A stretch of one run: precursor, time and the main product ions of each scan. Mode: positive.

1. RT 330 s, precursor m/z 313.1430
S, over 25%: 149.0238, 91.0555, 313.1476. M, 5 to 25%: 118.0845, 205.0857, 119.0898. W, up to 5%: 296.2901, 121.0344.

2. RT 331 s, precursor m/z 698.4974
S, over 25%: 698.4931, 653.4331. M, 5 to 25%: 119.0844, 694.5084. W, up to 5%: 519.3772, 385.2916, 681.4755, 135.0853, 519.3474.

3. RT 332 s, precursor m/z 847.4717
S, over 25%: 750.5823, 195.0350. M, 5 to 25%: 830.5482, 767.5701, 662.6228, 401.1951.

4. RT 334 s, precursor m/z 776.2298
S, over 25%: 776.2303, 355.0698, 371.1014, 445.1176, 429.0875. M, 5 to 25%: 281.0505, 341.0169, 503.1050, 741.1922, 266.9985.

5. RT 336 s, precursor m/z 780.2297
S, over 25%: 780.2301, 184.0731. M, 5 to 25%: 373.0985, 357.0674, 447.1196, 745.1750, 372.1067, 375.0974, 374.1016, 358.0638.

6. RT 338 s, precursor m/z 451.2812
S, over 25%: 451.2769, 59.0636, 390.9814. M, 5 to 25%: 390.9568, 100.1180, 330.9221. W, up to 5%: 195.0370.

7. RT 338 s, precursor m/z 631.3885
S, over 25%: 217.0165, 631.3812. M, 5 to 25%: 437.3625, 253.0894, 572.3705, 195.0359, 469.3314, 572.3965, 572.3453, 571.3699.

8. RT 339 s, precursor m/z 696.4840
S, over 25%: 679.4537, 696.4854. M, 5 to 25%: 119.0861. W, up to 5%: 545.3837, 529.3857.

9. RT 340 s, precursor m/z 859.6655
S, over 25%: 859.6615. M, 5 to 25%: 283.0192, 184.0728, 577.5193. W, up to 5%: 625.5182, 599.4890, 413.2675, 674.5176, 617.5000, 856.8569.

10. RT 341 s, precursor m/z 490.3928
S, over 25%: 490.3855, 165.0915, 100.1124, 429.3621, 238.0889, 339.2856. M, 5 to 25%: 339.2995, 149.0242, 430.2662, 296.2549.

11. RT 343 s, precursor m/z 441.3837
S, over 25%: 59.0624, 337.1227, 383.3097, 441.3835. M, 5 to 25%: 364.1884, 59.0735, 275.0535, 247.1854, 235.0151, 195.0435.

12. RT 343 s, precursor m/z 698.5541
S, over 25%: 680.5413, 698.5446, 262.2510, 518.4943, 681.4556. M, 5 to 25%: 119.0871, 572.4640, 681.4750, 502.4935, 250.2598.

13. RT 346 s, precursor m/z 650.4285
S, over 25%: 650.4331. M, 5 to 25%: 633.4680, 100.1118. W, up to 5%: 351.2200, 495.2667, 551.3226, 615.5048, 195.0422, 483.3148, 184.0759.

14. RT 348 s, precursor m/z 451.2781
S, over 25%: 451.2763, 59.0642, 195.0352, 390.9669, 257.1747. M, 5 to 25%: 116.9692, 257.1408, 257.0480. W, up to 5%: 390.9937, 232.9875.

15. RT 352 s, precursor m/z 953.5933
S, over 25%: 759.5669, 603.5306, 953.5839. M, 5 to 25%: 253.0891, 195.0360, 854.5614, 895.5480, 758.5516, 184.0725, 59.0633.

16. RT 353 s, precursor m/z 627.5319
S, over 25%: 627.5326, 497.4127. M, 5 to 25%: 609.4627, 341.3044. W, up to 5%: 420.3820, 149.0745.

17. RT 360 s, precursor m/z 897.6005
S, over 25%: 703.5734. M, 5 to 25%: 897.6003, 184.0741.

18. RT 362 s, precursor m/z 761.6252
S, over 25%: 703.5753, 184.0737.

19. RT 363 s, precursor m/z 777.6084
S, over 25%: 592.5374. M, 5 to 25%: 591.5336.

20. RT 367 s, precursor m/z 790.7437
S, over 25%: 369.3513, 605.5421, 404.3878. M, 5 to 25%: 649.5114, 604.5342, 603.5326.

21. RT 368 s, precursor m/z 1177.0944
S, over 25%: 404.3886, 369.3521, 790.7416. M, 5 to 25%: 386.3789.

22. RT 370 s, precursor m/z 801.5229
S, over 25%: 184.0751, 603.5272, 621.6006, 616.5645. M, 5 to 25%: 603.5544, 639.6052, 591.5338, 783.6769, 783.6304, 783.5762.

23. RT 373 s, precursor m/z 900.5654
S, over 25%: 706.5354, 900.5574. M, 5 to 25%: 184.0732.

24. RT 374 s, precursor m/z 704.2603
S, over 25%: 184.0736. M, 5 to 25%: 578.5203, 185.0767, 282.2803.

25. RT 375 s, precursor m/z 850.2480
S, over 25%: 850.2504, 355.0705, 371.1008. M, 5 to 25%: 445.1211, 429.0880, 815.2129, 341.0182, 281.0519, 503.1075. W, up to 5%: 267.0000.

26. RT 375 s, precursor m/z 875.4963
S, over 25%: 875.4978, 195.0360. M, 5 to 25%: 690.6492. W, up to 5%: 116.9689.

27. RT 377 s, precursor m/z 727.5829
S, over 25%: 709.5774, 727.5775, 547.5275. M, 5 to 25%: 262.2531, 529.5176, 263.2558, 264.2677, 668.4973, 546.5248, 265.2728.

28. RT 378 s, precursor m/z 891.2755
S, over 25%: 891.2743, 833.5934, 706.5789, 791.6592, 793.6564. M, 5 to 25%: 614.5536, 605.5479, 792.6600, 793.6891, 606.5536.

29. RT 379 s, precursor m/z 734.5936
S, over 25%: 184.0749, 185.0779. M, 5 to 25%: 186.0789, 732.2048.

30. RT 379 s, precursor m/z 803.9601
S, over 25%: 184.0747, 783.5674, 618.5607, 782.5569, 618.5376. M, 5 to 25%: 520.2975, 604.5523, 688.6223, 370.3528, 641.6287.

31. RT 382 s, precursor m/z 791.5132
S, over 25%: 606.5504, 605.5486. M, 5 to 25%: 733.5557.

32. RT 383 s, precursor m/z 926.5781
S, over 25%: 732.5511. M, 5 to 25%: 926.5799, 184.0733.

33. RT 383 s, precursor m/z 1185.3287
S, over 25%: 790.5563, 605.5480. M, 5 to 25%: 791.5588, 606.5521.

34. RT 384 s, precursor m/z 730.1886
S, over 25%: 184.0743. M, 5 to 25%: 712.5767, 308.2959, 185.0764, 604.5377. W, up to 5%: 550.5140.

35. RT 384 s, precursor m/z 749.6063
S, over 25%: 362.2763, 361.2745, 608.5101, 388.2612, 389.2640, 184.0734. M, 5 to 25%: 606.5422, 485.2851, 731.5206, 484.2830.

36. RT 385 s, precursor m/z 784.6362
S, over 25%: 184.0744, 185.0774. M, 5 to 25%: 186.0788, 782.0567.

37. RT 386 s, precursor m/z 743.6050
S, over 25%: 602.5110, 708.5765, 184.0735, 726.5874. M, 5 to 25%: 628.5366, 600.5059, 601.5071, 546.5215, 262.2538, 528.5095.

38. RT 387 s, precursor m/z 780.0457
S, over 25%: 759.5717, 758.5643, 184.0729, 760.5714, 721.4738. M, 5 to 25%: 597.4832, 721.5565, 185.0768, 575.5032.

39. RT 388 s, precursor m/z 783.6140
S, over 25%: 184.0736, 185.0764. M, 5 to 25%: 781.0568, 125.0002.

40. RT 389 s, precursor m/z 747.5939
S, over 25%: 604.5343, 184.0731. M, 5 to 25%: 603.5287, 606.5493, 185.0742, 730.5531, 585.5609. W, up to 5%: 567.5534.

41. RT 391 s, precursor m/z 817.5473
S, over 25%: 759.5704, 632.5679. M, 5 to 25%: 184.0728, 758.5636, 676.5338.

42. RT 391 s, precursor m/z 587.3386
S, over 25%: 427.2512. M, 5 to 25%: 247.0672, 569.3186, 389.1379, 261.0813. W, up to 5%: 179.0003.

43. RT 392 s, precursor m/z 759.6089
S, over 25%: 184.0738, 185.0766. M, 5 to 25%: 757.1361, 125.0004.

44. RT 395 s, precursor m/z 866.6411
S, over 25%: 808.5812. M, 5 to 25%: 681.5786, 184.0735.

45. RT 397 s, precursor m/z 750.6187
S, over 25%: 386.2776, 692.5559, 387.2799, 609.5193, 385.2753, 184.0738, 365.2664, 364.2628. M, 5 to 25%: 366.2669, 509.2821.

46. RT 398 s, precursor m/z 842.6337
S, over 25%: 784.5822. M, 5 to 25%: 842.6296, 184.0732, 657.5810.

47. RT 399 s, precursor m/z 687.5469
S, over 25%: 687.5430. M, 5 to 25%: 499.4271, 611.4849, 629.4933, 59.0631. W, up to 5%: 285.2393, 297.2489, 685.3444, 133.0852, 89.0620.

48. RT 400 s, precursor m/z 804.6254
S, over 25%: 746.5684, 619.5645. M, 5 to 25%: 184.0735.

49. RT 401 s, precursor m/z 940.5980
S, over 25%: 746.5676, 940.5927. M, 5 to 25%: 184.0736.

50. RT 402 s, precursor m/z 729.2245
S, over 25%: 184.0735, 548.5399, 549.5472, 264.2733, 567.5432. M, 5 to 25%: 566.5569, 265.2761, 390.2636, 547.5278, 567.5638.

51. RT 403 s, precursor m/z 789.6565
S, over 25%: 731.6049. M, 5 to 25%: 184.0741, 789.6453.

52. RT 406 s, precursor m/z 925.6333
S, over 25%: 731.6045, 793.6721, 891.6385. M, 5 to 25%: 811.6815, 925.6323, 184.0732, 631.6158, 355.0697. W, up to 5%: 371.1012.

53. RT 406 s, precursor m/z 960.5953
S, over 25%: 766.5737, 960.5921. M, 5 to 25%: 184.0750.

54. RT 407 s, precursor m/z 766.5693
S, over 25%: 766.5643, 625.5175. M, 5 to 25%: 184.0736.

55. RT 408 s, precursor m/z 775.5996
S, over 25%: 386.2780, 385.2747, 634.5258, 390.2774, 391.2800. M, 5 to 25%: 339.2889, 340.2944, 757.5347, 509.2861. W, up to 5%: 508.2820.

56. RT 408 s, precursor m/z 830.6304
S, over 25%: 772.5827, 645.5803, 184.0741. M, 5 to 25%: 812.6753. W, up to 5%: 771.4952, 465.3400.

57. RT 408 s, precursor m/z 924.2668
S, over 25%: 924.2679, 792.6682, 890.6367, 355.0710, 371.1005. M, 5 to 25%: 429.0874, 810.6804, 445.1194, 630.6154, 889.2273.

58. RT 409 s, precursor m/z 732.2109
S, over 25%: 184.0730. M, 5 to 25%: 185.0756, 714.6037.

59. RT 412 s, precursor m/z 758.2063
S, over 25%: 184.0740. M, 5 to 25%: 755.6055, 185.0773. W, up to 5%: 740.6033.

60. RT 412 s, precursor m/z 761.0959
S, over 25%: 184.0739. M, 5 to 25%: 125.0007, 185.0765. W, up to 5%: 758.1474, 86.0983.

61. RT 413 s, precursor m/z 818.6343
S, over 25%: 760.5839, 633.5804. M, 5 to 25%: 184.0739.

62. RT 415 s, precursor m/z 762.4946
S, over 25%: 184.0735, 185.0764, 186.0781. M, 5 to 25%: 760.1432, 125.0003. W, up to 5%: 385.2730.

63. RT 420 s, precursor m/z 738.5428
S, over 25%: 738.5386. M, 5 to 25%: 361.2748, 378.2773, 597.5203. W, up to 5%: 484.2845, 184.0732, 339.2884, 720.5437, 269.2277, 280.2997.

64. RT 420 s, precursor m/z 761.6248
S, over 25%: 184.0744, 185.0770. M, 5 to 25%: 759.1469, 125.0014, 184.9646.

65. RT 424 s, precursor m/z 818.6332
S, over 25%: 760.5815, 633.5793. M, 5 to 25%: 184.0738, 677.5479.

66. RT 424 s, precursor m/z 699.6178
S, over 25%: 699.6194. M, 5 to 25%: 59.0628. W, up to 5%: 621.5285, 341.3037, 601.4936.

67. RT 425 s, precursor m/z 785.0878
S, over 25%: 184.0728, 760.5818, 782.5581, 783.5607, 766.6155, 761.5854. M, 5 to 25%: 604.5508, 586.5460, 767.6160, 605.5752.

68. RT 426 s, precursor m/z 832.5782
S, over 25%: 832.5808. M, 5 to 25%: 774.5973, 773.5118, 649.5139, 184.0734. W, up to 5%: 745.5525, 633.5753, 604.5386, 810.6050, 647.5905.

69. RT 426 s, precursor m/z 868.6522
S, over 25%: 810.5991. M, 5 to 25%: 868.6458, 683.5928, 184.0739.

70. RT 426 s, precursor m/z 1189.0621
S, over 25%: 1183.7201, 1183.3865, 1120.6936, 1120.3600. M, 5 to 25%: 1173.2616, 1184.0511, 1178.0491, 289.1505, 1177.7151, 1050.1935.

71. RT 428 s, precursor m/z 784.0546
S, over 25%: 184.0731, 724.4944, 600.5042, 766.6095, 784.0618, 627.5327, 578.5204. M, 5 to 25%: 586.5537, 604.5591, 146.9843.

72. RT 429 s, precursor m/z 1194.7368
S, over 25%: 1183.3845, 1183.7195, 1120.6935, 1120.3578. M, 5 to 25%: 1189.0599, 1173.2600, 1177.7135, 1189.3993, 1184.0575, 1087.6714.

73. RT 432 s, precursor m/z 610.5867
S, over 25%: 610.5847, 59.0630. M, 5 to 25%: 592.5654, 264.2682, 575.4907, 534.5227, 574.5526. W, up to 5%: 338.2786, 312.2614, 339.2787.

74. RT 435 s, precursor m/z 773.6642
S, over 25%: 755.6185, 593.5681, 575.5577. M, 5 to 25%: 264.2691, 265.2723, 592.5651, 574.5547, 563.5590, 577.5740, 611.5794.

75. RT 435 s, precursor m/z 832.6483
S, over 25%: 774.6005, 647.5970, 832.6388. M, 5 to 25%: 184.0739.

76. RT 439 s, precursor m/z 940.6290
S, over 25%: 746.6027. M, 5 to 25%: 940.6289, 184.0736.

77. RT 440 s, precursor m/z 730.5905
S, over 25%: 340.2938, 339.2903, 341.2968, 589.5452, 391.2809, 390.2774, 392.2838. M, 5 to 25%: 588.5421, 712.5524, 463.3014.

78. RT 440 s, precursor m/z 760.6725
S, over 25%: 184.0745, 185.0774. M, 5 to 25%: 742.6288, 758.1926, 125.0012.

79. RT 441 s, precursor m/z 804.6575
S, over 25%: 746.6033. M, 5 to 25%: 184.0741, 804.6545. W, up to 5%: 417.3371.

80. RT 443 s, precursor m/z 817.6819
S, over 25%: 759.6343, 782.6381, 817.6854, 800.6505. M, 5 to 25%: 184.0738, 620.5872, 602.5764, 730.5624, 619.5826.

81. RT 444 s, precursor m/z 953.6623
S, over 25%: 759.6356. M, 5 to 25%: 953.6677, 184.0732.

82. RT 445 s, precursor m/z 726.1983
S, over 25%: 339.2903, 388.2581, 585.5239, 337.2751, 390.2779. M, 5 to 25%: 392.2965, 462.3013, 265.2607, 708.5300, 708.5642.

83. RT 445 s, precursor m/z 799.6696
S, over 25%: 781.6359, 619.5844, 601.5733. M, 5 to 25%: 764.6372, 262.2537, 782.6465, 263.2562, 618.5811, 602.5833, 600.5700.

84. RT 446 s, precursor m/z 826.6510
S, over 25%: 808.6534, 826.6597, 766.5046, 646.6024. M, 5 to 25%: 628.5919, 645.5989, 627.5870, 264.2691, 664.6175. W, up to 5%: 265.2718.

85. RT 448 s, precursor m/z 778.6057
S, over 25%: 387.2898, 392.2930, 637.5535. M, 5 to 25%: 510.2952. W, up to 5%: 389.3051, 307.2995.

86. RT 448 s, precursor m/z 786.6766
S, over 25%: 768.6311, 184.0740, 606.5802, 588.5695. M, 5 to 25%: 264.2692, 185.0760, 576.5703.

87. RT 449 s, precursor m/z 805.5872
S, over 25%: 805.5978, 747.6027. M, 5 to 25%: 770.6382, 788.6431, 184.0732, 416.3236, 415.3178, 664.5712. W, up to 5%: 606.5538, 608.5817.

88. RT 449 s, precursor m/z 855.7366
S, over 25%: 738.6265, 756.6281, 576.5748, 797.6245. M, 5 to 25%: 797.5975, 264.2701, 795.6024, 437.3055, 656.5611, 661.6130.

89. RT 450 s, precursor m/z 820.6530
S, over 25%: 762.5998. M, 5 to 25%: 184.0740, 679.5668, 635.5889.

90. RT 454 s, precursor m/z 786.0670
S, over 25%: 184.0736, 768.6342. M, 5 to 25%: 606.5817, 767.6488, 588.5695, 605.6005, 264.2677. W, up to 5%: 623.6173.

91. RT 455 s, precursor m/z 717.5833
S, over 25%: 340.2932, 339.2896, 576.5417, 378.2769, 379.2805. M, 5 to 25%: 325.2734, 326.2777, 463.3017, 699.5525, 393.2950.

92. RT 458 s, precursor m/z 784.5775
S, over 25%: 622.6118, 604.6002, 766.6433. M, 5 to 25%: 784.5749, 586.5872, 725.5043. W, up to 5%: 184.0744, 284.2956.

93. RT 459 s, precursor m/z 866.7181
S, over 25%: 866.7144. M, 5 to 25%: 790.6525, 628.5986. W, up to 5%: 808.6613, 59.0630, 262.0506, 610.5903, 184.0745, 646.6093, 264.2681.

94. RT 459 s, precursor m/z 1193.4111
S, over 25%: 1193.4120, 810.6004, 788.6127. M, 5 to 25%: 789.6195, 811.6078, 751.5286, 787.6606, 184.0732, 813.6729, 809.6513.

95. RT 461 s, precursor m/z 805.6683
S, over 25%: 805.6718, 626.6055, 788.6577, 184.0736. M, 5 to 25%: 608.5961, 747.6064. W, up to 5%: 643.6310, 414.3098, 664.5718, 413.3056.

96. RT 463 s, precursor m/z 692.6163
S, over 25%: 577.5143, 692.6138, 100.1134, 495.2675. M, 5 to 25%: 551.3282, 607.3967, 59.0627, 184.0724, 577.4778, 674.6196.

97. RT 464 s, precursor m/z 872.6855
S, over 25%: 687.6273, 814.6346. M, 5 to 25%: 184.0728.

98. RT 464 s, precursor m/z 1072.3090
S, over 25%: 1072.3040. M, 5 to 25%: 355.0697, 371.1017, 429.0877, 445.1182, 1037.2689. W, up to 5%: 281.0503, 341.0185, 503.1068, 519.1383.

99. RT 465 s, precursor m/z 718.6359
S, over 25%: 718.6318, 184.0721, 100.1128, 577.5184. M, 5 to 25%: 340.2885, 658.4597, 577.5545, 339.2904, 603.5357, 341.3054.

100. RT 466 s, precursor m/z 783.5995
S, over 25%: 603.5891, 621.5997, 264.2682. M, 5 to 25%: 265.2719, 602.5853, 605.6049, 591.5896, 620.5950, 252.2679.

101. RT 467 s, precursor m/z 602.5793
S, over 25%: 602.5865, 264.2695. W, up to 5%: 356.3597.

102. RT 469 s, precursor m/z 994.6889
S, over 25%: 994.6862, 195.0365. M, 5 to 25%: 800.6686, 782.6440. W, up to 5%: 620.6000, 116.9684, 602.5819, 184.0731, 782.7004.

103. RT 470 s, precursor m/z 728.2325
S, over 25%: 339.2899, 390.2773, 587.5381. M, 5 to 25%: 462.3000.

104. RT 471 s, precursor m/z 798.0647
S, over 25%: 779.6567, 617.6063. M, 5 to 25%: 262.2533, 263.2569, 599.5963, 780.6599, 618.6165, 616.6033, 636.6298. W, up to 5%: 657.5768.

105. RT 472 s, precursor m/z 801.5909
S, over 25%: 783.6502, 621.6003, 603.5895. M, 5 to 25%: 264.2696, 620.5970, 265.2727, 602.5869, 591.5900, 605.6051, 639.6119.

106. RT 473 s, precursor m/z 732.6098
S, over 25%: 340.2936, 591.5650, 339.2899, 341.2965, 393.2965, 394.2987, 392.2930. M, 5 to 25%: 590.5566, 308.3012, 463.3008.

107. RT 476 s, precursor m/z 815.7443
S, over 25%: 184.0741, 185.0770. M, 5 to 25%: 186.0783, 797.6762, 813.0734. W, up to 5%: 125.0008.

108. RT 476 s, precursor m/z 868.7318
S, over 25%: 868.7295, 792.6690. M, 5 to 25%: 630.6164, 810.6780, 59.0638. W, up to 5%: 264.2693, 612.6068, 648.6273.

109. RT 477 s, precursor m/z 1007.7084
S, over 25%: 813.6821. M, 5 to 25%: 1007.7114, 184.0746.

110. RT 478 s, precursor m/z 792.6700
S, over 25%: 792.6649. M, 5 to 25%: 264.2688, 612.6065, 630.6157. W, up to 5%: 614.6224, 282.2788, 252.2686, 600.6046, 790.1248.

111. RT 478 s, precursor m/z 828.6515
S, over 25%: 793.6703, 811.6824, 666.6364, 648.6249, 631.6187. M, 5 to 25%: 810.6698, 630.6120, 613.6076, 264.2683, 649.6303.

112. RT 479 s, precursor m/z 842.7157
S, over 25%: 842.7123. M, 5 to 25%: 766.6508, 604.5997, 784.6594. W, up to 5%: 59.0634, 264.2675, 824.6833, 586.5898, 184.0740, 622.6063.

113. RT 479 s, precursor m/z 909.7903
S, over 25%: 792.6671, 909.7771, 810.6765, 630.6149. M, 5 to 25%: 264.2684, 612.6074, 648.6341, 689.6409.

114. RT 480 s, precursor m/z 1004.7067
S, over 25%: 1004.7037, 792.6655, 195.0357. M, 5 to 25%: 810.6769, 630.6145. W, up to 5%: 612.6025, 264.2665, 648.6198, 116.9682, 810.5953.

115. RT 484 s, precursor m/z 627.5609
S, over 25%: 59.0626, 609.6292, 550.4864, 354.2711, 356.2870. M, 5 to 25%: 353.2661, 522.4645, 355.2791, 592.5150, 591.6130.

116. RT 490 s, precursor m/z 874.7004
S, over 25%: 689.6406, 816.6456. M, 5 to 25%: 184.0745.

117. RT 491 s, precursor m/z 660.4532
S, over 25%: 642.6146, 369.3555, 366.3698, 630.6059, 262.2471. M, 5 to 25%: 311.2935, 290.2977, 262.2585, 642.5956, 184.0712.

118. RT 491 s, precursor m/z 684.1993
S, over 25%: 684.1999, 429.0879. M, 5 to 25%: 341.0201, 355.0724, 221.0861. W, up to 5%: 281.0528, 400.9829, 207.0332, 267.0018, 147.0661.

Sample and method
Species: Mus musculus
This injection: genotype: wild type; strain: BKS (C57BLKS/J); method: QTOF positive mode; time: 36 weeks of age; material: sciatic nerve; treatment: high-fat diet (54% kcal lard)
Project: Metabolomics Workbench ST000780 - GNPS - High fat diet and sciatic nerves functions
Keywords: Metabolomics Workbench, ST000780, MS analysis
